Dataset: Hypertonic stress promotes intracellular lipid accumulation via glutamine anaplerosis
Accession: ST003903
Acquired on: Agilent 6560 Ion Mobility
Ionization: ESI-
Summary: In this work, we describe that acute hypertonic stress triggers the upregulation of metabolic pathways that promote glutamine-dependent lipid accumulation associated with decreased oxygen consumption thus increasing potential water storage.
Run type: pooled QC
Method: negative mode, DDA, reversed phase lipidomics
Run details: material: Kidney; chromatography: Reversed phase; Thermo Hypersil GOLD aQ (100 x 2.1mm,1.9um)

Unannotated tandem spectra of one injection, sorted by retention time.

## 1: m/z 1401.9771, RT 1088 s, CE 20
strong (>30%): 1401.9761
medium (5-30%): 146.9838
weak (<5%): 253.2222 409.0898 418.2449 585.6136 934.0488 1177.3489 1180.0425 1256.0718 1322.2032 1370.0304 1381.1993 1399.3588

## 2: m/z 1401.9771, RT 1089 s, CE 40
strong (>30%): 1401.9786
medium (5-30%): 152.9956 253.2161 255.2285 282.2429 309.2834 389.2098 409.2344 417.2378 645.4541 671.4631 672.4686 673.4766 818.9073

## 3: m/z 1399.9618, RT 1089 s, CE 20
strong (>30%): 1399.9611
medium (5-30%): 327.2132 464.2861
weak (<5%): 325.1728 545.0228 672.4641 686.1185 835.5023 887.5382 1139.9612 1189.0657 1318.1437 1341.0852 1383.0847

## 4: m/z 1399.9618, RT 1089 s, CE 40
strong (>30%): 253.2174 671.4648 1399.9623
medium (5-30%): 281.2431 325.1782 389.2050 409.2300 669.4486 672.4647 727.4888 807.4527 1117.7023 1179.9994 1205.0436

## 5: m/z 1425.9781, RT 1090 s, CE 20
strong (>30%): 1425.9763
medium (5-30%): 279.2349 307.2007 417.2358 673.4848 779.0315
weak (<5%): 495.7005 763.6634 958.0867 991.3895 1011.5997 1089.9729 1318.0552 1408.0957

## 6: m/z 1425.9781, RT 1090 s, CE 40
strong (>30%): 1425.9773
medium (5-30%): 123.8970 152.9960 241.9897 281.2441 282.2531 407.1864 407.2216 435.2558 671.4678 694.0193 697.4775 699.5016 1143.7280

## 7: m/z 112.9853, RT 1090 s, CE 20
strong (>30%): 100.8757 103.5646 104.7468

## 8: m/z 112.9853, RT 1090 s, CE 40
strong (>30%): 107.2020 108.4366

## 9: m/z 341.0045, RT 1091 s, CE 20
strong (>30%): 101.0576 193.0100 195.9937 199.0070 201.0263 202.0259 204.9897 216.9888 235.0004 243.1573 273.8967 279.2699 280.9896 295.2189

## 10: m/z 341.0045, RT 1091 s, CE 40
strong (>30%): 109.0117 116.9951 222.2588
medium (5-30%): 105.8885 109.0421 157.1172 171.9084 183.1777 184.0637 224.1851 266.9908 337.9389
weak (<5%): 109.0529 219.9162

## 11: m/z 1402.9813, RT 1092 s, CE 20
strong (>30%): 1402.9803
medium (5-30%): 253.2183 957.1205
weak (<5%): 620.0286 671.4614 759.0018 905.4899 910.1144 1123.4558 1230.9117 1303.0461 1307.6110 1359.1857 1366.4550

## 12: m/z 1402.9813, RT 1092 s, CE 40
strong (>30%): 1402.9825
medium (5-30%): 152.9963 281.2475 389.2018 391.2227 393.2292 417.2401 645.4492 671.4663 672.4729 673.4762 674.4843
weak (<5%): 646.4513 773.1509

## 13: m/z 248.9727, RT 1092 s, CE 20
strong (>30%): 248.9713
weak (<5%): 110.9453 128.1270 153.8087

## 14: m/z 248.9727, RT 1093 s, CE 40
strong (>30%): 112.1872 181.9379 205.9314
medium (5-30%): 119.2620

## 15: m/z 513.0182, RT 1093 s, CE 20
strong (>30%): 138.0682 154.9893 157.0506 202.9947 215.1740 247.0028 250.9946 276.9899 285.0018 326.9864 353.0282 392.0451 437.3238 473.0061

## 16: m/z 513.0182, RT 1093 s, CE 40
strong (>30%): 152.9926 163.0032 186.9993 256.9818 264.9849 268.9839 280.9806 281.0008 282.9879 288.9831 320.9930 325.2714 473.7234 491.0145

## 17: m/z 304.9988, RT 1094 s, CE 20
strong (>30%): 143.0645 180.0645 188.9913 216.8703 217.9973 284.9943
medium (5-30%): 131.9528 161.1406 220.0401 228.9948 240.7856 248.1629 267.2010 271.1597

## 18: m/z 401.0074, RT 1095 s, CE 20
strong (>30%): 187.9944 202.9931 237.0133 256.9818 278.8763 282.9767 380.9778
medium (5-30%): 178.9912 189.0025 228.9898 250.1677 271.1829 272.9786 320.9774

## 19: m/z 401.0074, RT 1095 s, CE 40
strong (>30%): 109.0675 116.9950 164.9942 185.9926 202.9850
medium (5-30%): 130.9682 204.9840 216.9949 220.0916 227.0107 227.2722 239.0192 298.2444 378.9293

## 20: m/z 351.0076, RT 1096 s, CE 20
strong (>30%): 102.9965 216.9802 226.9943 245.0233 265.1365 272.0218 290.9580 290.9875 304.9825 311.0091
medium (5-30%): 178.9992 207.0658 244.9745 253.0991

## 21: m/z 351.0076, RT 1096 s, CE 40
strong (>30%): 140.9937 145.0085 166.9892 176.9923 178.9900 200.9951
medium (5-30%): 104.9961 118.0841 151.9859 152.9941 181.0094 197.0002
weak (<5%): 261.2334 336.4131

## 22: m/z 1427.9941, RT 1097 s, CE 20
strong (>30%): 1427.9957
weak (<5%): 674.4855 699.4957 1348.7267 1365.1187 1400.8043

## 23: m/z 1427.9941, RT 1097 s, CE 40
strong (>30%): 1427.9930
medium (5-30%): 152.9951 253.2118 281.2472 416.2145 417.2394 620.7183 699.4953 700.4977 998.9705
weak (<5%): 389.2090 441.3965 698.4876 807.4576

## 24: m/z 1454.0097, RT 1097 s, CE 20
strong (>30%): 1454.0085
weak (<5%): 281.2503 661.1353 693.4427 776.0989 833.4813 858.6149 920.5814 941.4360 1022.0418 1232.7292 1409.7563 1435.1160 1436.1168

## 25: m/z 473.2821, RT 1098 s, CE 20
strong (>30%): 473.2812
medium (5-30%): 114.9984 116.9973 145.0265 203.0659 209.1200 260.9765 269.0005 285.0526 298.9891 327.0105 328.9751 348.9838 416.9960

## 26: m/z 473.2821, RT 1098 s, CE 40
strong (>30%): 142.9896 205.1551 473.2845
medium (5-30%): 132.9898 140.9934 157.0082 171.0803 178.9935 207.0024 230.0692 260.9950 325.9809 416.2021 457.2579

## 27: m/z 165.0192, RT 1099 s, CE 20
strong (>30%): 106.8746 114.0280 115.8394 120.9117 132.0247 133.8606 133.9934 134.9812 139.1737 140.9306 147.0125 152.9970 162.9435
medium (5-30%): 127.0418

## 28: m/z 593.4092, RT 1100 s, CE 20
strong (>30%): 358.9709 366.0177 389.0366 398.9963 407.0107 449.0569 464.2364 472.9836 506.0058 513.0110 525.5148 575.4727 575.4955 576.0458

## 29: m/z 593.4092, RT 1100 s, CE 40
strong (>30%): 142.9921 153.0148 198.9771 255.0080 295.9844 303.1771 314.9865 316.0099 342.0035 352.9634 362.9573 367.9839 531.5392 547.4059

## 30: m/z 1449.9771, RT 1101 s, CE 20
strong (>30%): 1449.9703
medium (5-30%): 474.0143 485.0389 1377.7379 1396.1423
weak (<5%): 270.9892 437.0395 678.0507 691.0671 907.8417 1057.9723 1062.9670 1085.7360 1366.9237

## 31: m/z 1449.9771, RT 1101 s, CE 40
strong (>30%): 1449.9763
medium (5-30%): 354.9981 366.9974 435.1931 638.9899 729.4857 951.0344 1027.8971 1138.9453 1182.2028 1190.0505 1226.9586 1309.1112 1322.0627

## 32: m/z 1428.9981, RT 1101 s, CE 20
strong (>30%): 1428.9950
medium (5-30%): 671.4650 1378.2147
weak (<5%): 253.2134 390.2075 418.2435 436.2474 700.5004 953.8835 1183.0914 1213.0353 1232.9849 1261.0638 1369.0950

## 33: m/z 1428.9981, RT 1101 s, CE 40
strong (>30%): 1428.9941
medium (5-30%): 253.2240 408.2197 417.2395 418.2461 699.4940 700.5021
weak (<5%): 281.2442 435.2477 436.2622 671.4699 727.4977 1017.9404 1247.0896

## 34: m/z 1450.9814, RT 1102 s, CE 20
strong (>30%): 1450.9772
medium (5-30%): 143.0077 691.6949 1170.9899 1388.0800
weak (<5%): 498.7007 858.0626 891.6862 980.9604 1085.0741 1093.0636 1253.1018 1264.9937 1433.0848

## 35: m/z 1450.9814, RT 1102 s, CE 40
strong (>30%): 1450.9762
medium (5-30%): 120.9884 225.9999 227.1278 245.0202 363.0012 382.9890 522.9791 559.9728 669.1051 870.0117 1003.5088 1070.0316 1191.2302

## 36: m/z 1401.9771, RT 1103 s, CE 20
strong (>30%): 1401.9803
medium (5-30%): 1322.1000
weak (<5%): 389.2068 417.2438 425.0548 671.4593 951.0524 1234.0383 1237.1941 1300.0782 1327.2413 1342.1198 1384.0304 1394.3695

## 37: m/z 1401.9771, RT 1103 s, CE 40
strong (>30%): 1401.9766
medium (5-30%): 389.2056 435.2523 671.4676 672.4738 673.4832 697.4611 809.4695
weak (<5%): 407.2207 436.0251 497.9748 645.4614 807.4534 1112.0341

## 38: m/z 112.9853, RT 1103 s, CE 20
strong (>30%): 104.0724

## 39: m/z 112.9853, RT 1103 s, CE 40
strong (>30%): 108.2816 110.5685 111.2716

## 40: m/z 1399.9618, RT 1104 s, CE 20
strong (>30%): 1399.9625
medium (5-30%): 439.8275 481.3061 671.4669
weak (<5%): 383.2343 558.0159 609.0895 982.0823 1192.4004 1241.0681 1296.0106 1336.1785 1354.3431 1391.1053

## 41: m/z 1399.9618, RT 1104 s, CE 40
strong (>30%): 671.4712 1399.9562
medium (5-30%): 253.2193 281.2447 389.2111 392.0473 462.9832 690.9925 699.4975 728.4904 772.0068 1116.7493 1276.0945 1380.1089

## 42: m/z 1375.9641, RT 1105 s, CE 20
strong (>30%): 1375.9622
medium (5-30%): 371.1668 645.4520 1125.0154 1164.0531 1217.0109
weak (<5%): 191.0915 657.0475 673.4066 1035.0536 1104.9858 1312.9222 1316.0697 1359.0382

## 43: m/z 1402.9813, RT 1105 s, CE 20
strong (>30%): 1402.9821
medium (5-30%): 256.2350
weak (<5%): 281.2421 282.2471 400.9818 569.2577 781.0291 1062.4597 1197.0392 1314.0936 1380.3719 1384.0823 1385.1149 1397.4358

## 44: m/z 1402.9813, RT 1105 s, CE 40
strong (>30%): 1402.9823
medium (5-30%): 243.0031 253.2156 255.2296 281.2439 389.2086 390.2138 391.2160 392.2227 417.2295 671.4632 673.4831 799.9669 826.4711

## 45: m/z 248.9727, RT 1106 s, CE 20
strong (>30%): 248.9757
weak (<5%): 154.9621 159.0395

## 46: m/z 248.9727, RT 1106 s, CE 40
strong (>30%): 119.6382 173.8237 178.4702 179.5587 209.8766

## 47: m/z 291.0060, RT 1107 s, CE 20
strong (>30%): 192.8342 205.7825 211.0619 237.9110 261.2224 270.9994
medium (5-30%): 128.1506 143.0805 174.2227 210.8296 212.8080 216.1839 260.8065 265.0402

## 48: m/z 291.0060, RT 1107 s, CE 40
strong (>30%): 116.9932 166.9910
medium (5-30%): 104.0292 144.8872 146.0613 234.0895 249.7584 259.8865 260.7615
weak (<5%): 105.9207 177.1351 235.9725 256.0335 287.7098

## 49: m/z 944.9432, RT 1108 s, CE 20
strong (>30%): 880.9421 884.7122
medium (5-30%): 112.9876 281.2499 393.3717 552.9789 701.0002 783.1475 845.0338 885.0281 885.7100 905.0776 927.0765 944.9349

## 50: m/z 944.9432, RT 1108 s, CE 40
strong (>30%): 281.2492 395.3925
medium (5-30%): 167.0376 225.0667 230.9818 244.9799 282.2497 293.0200 295.0008 310.9919 482.9854 548.9969 681.0624 884.7003

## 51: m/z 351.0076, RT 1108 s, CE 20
strong (>30%): 190.0137 192.9904 194.9810 198.9942 205.0106 216.9877 224.9976 226.9895 231.0054 251.9832 310.9789 323.0509
medium (5-30%): 244.9758 270.9995

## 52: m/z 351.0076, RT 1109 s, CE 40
strong (>30%): 116.9941 120.9901 130.9925 159.9457 167.0050 178.9921 195.0009 203.9972 246.9867 260.9883
medium (5-30%): 111.0062 146.9832 223.8061 297.2420

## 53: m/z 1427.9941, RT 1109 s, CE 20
strong (>30%): 1427.9939
medium (5-30%): 146.1499 791.4287
weak (<5%): 418.8004 601.0438 624.9995 699.4897 699.5257 780.0269 1016.0664 1158.0193 1165.1636 1309.1454 1348.9705

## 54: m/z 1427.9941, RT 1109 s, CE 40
strong (>30%): 1427.9950
medium (5-30%): 152.9952 253.2158 417.2325 435.2492 671.4643 699.4937 700.5013 755.5103 809.4719 914.1033 1099.8499 1145.7491 1345.3698

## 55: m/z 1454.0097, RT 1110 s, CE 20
strong (>30%): 1454.0082
medium (5-30%): 208.1834 281.2488 350.9520 454.9911
weak (<5%): 675.6506 699.5021 992.1865 1149.7760 1191.0563 1248.0225 1388.0481 1410.1998 1424.1156

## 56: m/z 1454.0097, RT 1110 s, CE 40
strong (>30%): 1454.0101
medium (5-30%): 279.2347 417.2378 671.4587 694.9952 698.4781 699.4905 835.4875 836.4960 1189.7545 1254.0913 1292.6211
weak (<5%): 753.5061 1394.0835

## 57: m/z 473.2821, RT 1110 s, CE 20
strong (>30%): 328.9828 473.2811
medium (5-30%): 112.9836 139.0771 261.0097 266.0057 290.0029 306.9708 325.0276 346.0079 352.9819 365.0975 372.9895 437.2862

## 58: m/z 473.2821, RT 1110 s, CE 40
strong (>30%): 264.9902 432.9878 457.2479 473.2852
medium (5-30%): 116.9949 193.0245 224.9940 231.0652 248.9980 252.9845 278.9864 283.9893 301.0278 333.9891

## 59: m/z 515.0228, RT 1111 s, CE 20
strong (>30%): 111.0448 169.0108 201.1119 271.0007 274.9914 277.0324 330.9799 341.9833 350.9887 353.2356 363.0012 415.3906 476.0146 497.3442

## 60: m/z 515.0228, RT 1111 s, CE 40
strong (>30%): 108.9844 178.9909 218.0299 230.9944 274.0131 291.0052 302.9857 304.9919 308.9796 311.0031 316.9834 330.9856 354.9441 406.9681

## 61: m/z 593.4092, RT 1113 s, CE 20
strong (>30%): 119.0519 179.0112 262.9955 429.0154 517.0686 547.4073
medium (5-30%): 137.0979 160.9891 276.9888 363.0240 383.0098 388.9987 395.0077 513.0015

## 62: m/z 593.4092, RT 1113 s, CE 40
strong (>30%): 104.9941 146.9874 175.1150 180.0870 224.0307 236.9960 273.9979 298.9942 303.1805 329.0243 340.9963 345.9895 450.9779 547.5363

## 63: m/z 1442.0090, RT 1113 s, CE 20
strong (>30%): 1442.0094
medium (5-30%): 137.8788 317.9820 435.2512 685.4755 699.4996 704.0964 779.0457 803.0207 1285.4614 1354.1086 1379.9062
weak (<5%): 591.0535 1172.4622

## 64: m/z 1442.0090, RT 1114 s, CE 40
strong (>30%): 1442.0063
medium (5-30%): 417.2363 421.2335 425.0250 459.0426 536.9665 671.4659 685.4771 699.4959 743.5154 790.0123 864.4460 1054.9266 1315.8231

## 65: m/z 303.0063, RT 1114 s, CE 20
strong (>30%): 128.9941 156.9907 192.0109 195.9955 218.7458
medium (5-30%): 132.1407 144.1892 149.0768 166.8330 216.9924 220.2347 263.0400 273.0695 274.7237

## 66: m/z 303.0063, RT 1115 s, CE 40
strong (>30%): 137.0218 146.9789 170.9955
medium (5-30%): 108.9901 152.9949 161.9022 173.0774 231.1937 247.8407 261.1440 265.3289 265.9692 282.9646 292.7502

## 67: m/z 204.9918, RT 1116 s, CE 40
strong (>30%): 100.9286 117.9017 148.0894 158.0620 163.8278 169.0305 178.8048 191.0820 195.9084 199.1725 201.0266
medium (5-30%): 106.9969 117.1059 195.2374

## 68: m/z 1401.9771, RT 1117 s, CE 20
strong (>30%): 1401.9800
medium (5-30%): 761.9917 1366.0837
weak (<5%): 389.1997 460.3605 645.4496 661.6501 671.4636 807.0016 864.1695 999.8784 1146.5496 1153.1604 1261.9294

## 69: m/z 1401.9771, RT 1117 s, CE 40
strong (>30%): 673.4836 1401.9772
medium (5-30%): 152.9946 254.2178 389.2086 391.2228 407.2150 435.2533 614.9926 645.4429 671.4645 672.4687 689.0765 1017.9902

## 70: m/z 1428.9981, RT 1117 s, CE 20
strong (>30%): 1428.9982
medium (5-30%): 671.4656 1121.1143
weak (<5%): 498.9839 694.9816 700.4966 1029.9814 1035.0245 1289.0585 1368.0713 1386.7335 1391.1653 1409.2207 1422.2628

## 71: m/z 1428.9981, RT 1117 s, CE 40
strong (>30%): 1428.9976
medium (5-30%): 253.2156 254.2167 281.2440 310.2830 415.2233 417.2297 671.4635 672.4750 700.5067 701.5905 837.4918
weak (<5%): 699.4930 726.2239

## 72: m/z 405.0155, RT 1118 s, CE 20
strong (>30%): 107.0481 193.0108 216.9934 217.0093 240.9862 250.1161 256.9836 261.0094 304.9931 336.9874 343.8369 347.1666
medium (5-30%): 347.1224 352.3489

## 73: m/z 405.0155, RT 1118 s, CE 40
strong (>30%): 173.1004 174.9973 178.9917 202.9934 217.0089 219.0051 229.2040 240.9871 248.9925 259.9831
medium (5-30%): 190.9915 208.8654 274.2946 398.2134

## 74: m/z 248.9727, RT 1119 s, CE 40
strong (>30%): 235.2289
medium (5-30%): 125.1192 153.2222 181.5910 188.4431 192.4782

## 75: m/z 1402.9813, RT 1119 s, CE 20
strong (>30%): 1402.9808
medium (5-30%): 672.4654
weak (<5%): 281.2482 427.2678 443.0479 671.4547 819.0322 891.0739 1099.0820 1238.9630 1258.8669 1343.0177 1363.0795 1364.9645

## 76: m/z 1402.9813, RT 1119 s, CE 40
strong (>30%): 1402.9823
medium (5-30%): 130.9926 281.2503 312.9931 325.1845 390.2128 407.2169 469.0100 573.0228 671.4587 673.4767 699.4807 969.0621 1320.0359

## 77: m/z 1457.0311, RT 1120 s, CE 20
strong (>30%): 1457.0255
medium (5-30%): 1437.1104 1437.1740
weak (<5%): 187.0001 334.9931 392.9942 591.9833 611.7381 700.4940 704.9962 727.0209 916.0903 938.9706 1345.0582

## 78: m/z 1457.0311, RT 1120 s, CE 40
strong (>30%): 1457.0251
medium (5-30%): 417.2437 698.4708 699.4996 699.9319 700.4998 701.5047 1113.0464
weak (<5%): 281.2467 595.0250 874.0314 901.0958 975.8082 1096.0394

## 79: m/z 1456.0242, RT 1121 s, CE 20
strong (>30%): 1456.0231
medium (5-30%): 255.2291 417.2432 1252.0061
weak (<5%): 112.9837 586.9754 699.5007 865.0961 870.4072 1378.1113 1412.1482 1416.1766 1436.0005 1438.0558

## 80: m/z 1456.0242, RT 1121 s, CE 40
strong (>30%): 699.4965 1456.0205
medium (5-30%): 255.2311 281.2455 417.2390 419.2591 697.4813 1101.0448
weak (<5%): 418.2402 438.9890 502.9970 762.0212 863.5282 931.9998

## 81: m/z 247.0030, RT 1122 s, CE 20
strong (>30%): 111.0064 116.9949 128.9941 132.9895 140.9974 178.9913 226.9928
medium (5-30%): 102.1372 115.1034 129.0179 130.9928 153.1454 163.1655 198.9953

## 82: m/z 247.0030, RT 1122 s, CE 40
strong (>30%): 128.9922 140.9944
medium (5-30%): 118.0768 132.8412 149.8759 161.8757 178.9861 183.0557 196.2098 203.8611 218.9531 224.0238 227.8596 235.9065

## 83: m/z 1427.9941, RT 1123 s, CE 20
strong (>30%): 1427.9915
medium (5-30%): 284.1180 1323.0604
weak (<5%): 389.2117 613.3373 671.4652 773.7621 828.4565 1025.9924 1091.0415 1240.4396 1306.7261 1407.1730 1408.0752

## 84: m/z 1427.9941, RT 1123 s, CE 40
strong (>30%): 1427.9927
medium (5-30%): 115.0407 165.0174 198.9980 255.2327 281.2489 417.2249 418.7562 501.9821 652.0402 671.4550 699.5033 1189.0446 1255.1846

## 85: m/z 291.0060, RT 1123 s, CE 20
strong (>30%): 163.0138 166.9894 186.9963 188.9941 205.2425 223.0925 226.9953 246.9994
medium (5-30%): 118.0161 187.0235 196.0934 218.1873 251.2055 252.0383

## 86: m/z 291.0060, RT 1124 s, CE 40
strong (>30%): 116.9938 183.0050
medium (5-30%): 106.9908 117.0217 128.9936 142.9519 159.1496 166.1328 212.0458 236.9487 251.2220 266.8091 270.7833 275.8457

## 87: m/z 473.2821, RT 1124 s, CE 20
strong (>30%): 473.2833
medium (5-30%): 112.9839 227.1666 231.0843 248.9720 269.0845 282.9950 288.9908 300.9955 320.9934 329.9942 368.9995 455.3027 458.2503

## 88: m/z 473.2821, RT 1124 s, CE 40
strong (>30%): 188.9951 205.1597 220.9958 328.9627 473.2856
medium (5-30%): 144.9766 178.9952 225.0343 242.0076 252.9911 268.0160 278.9842 296.9847 325.9702

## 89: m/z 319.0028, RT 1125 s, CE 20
strong (>30%): 135.0023 160.1069 164.9920 178.9917 181.0105 194.9864 234.9783 234.9958 298.9939
medium (5-30%): 128.9928 183.0045 204.9875 259.1987 273.9147

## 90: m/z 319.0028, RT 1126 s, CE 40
strong (>30%): 143.0107 216.9086 279.1188
medium (5-30%): 115.8918 121.0723 167.0790 182.9663 216.9394 216.9587 238.9924 259.1776 286.1241 311.3708 317.2510

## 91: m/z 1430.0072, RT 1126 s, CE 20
strong (>30%): 1430.0039
medium (5-30%): 397.0078 1059.9557
weak (<5%): 108.9006 239.0145 417.9498 814.0540 967.6432 1024.7666 1214.4600 1404.4027 1420.1035 1423.0636 1425.8201
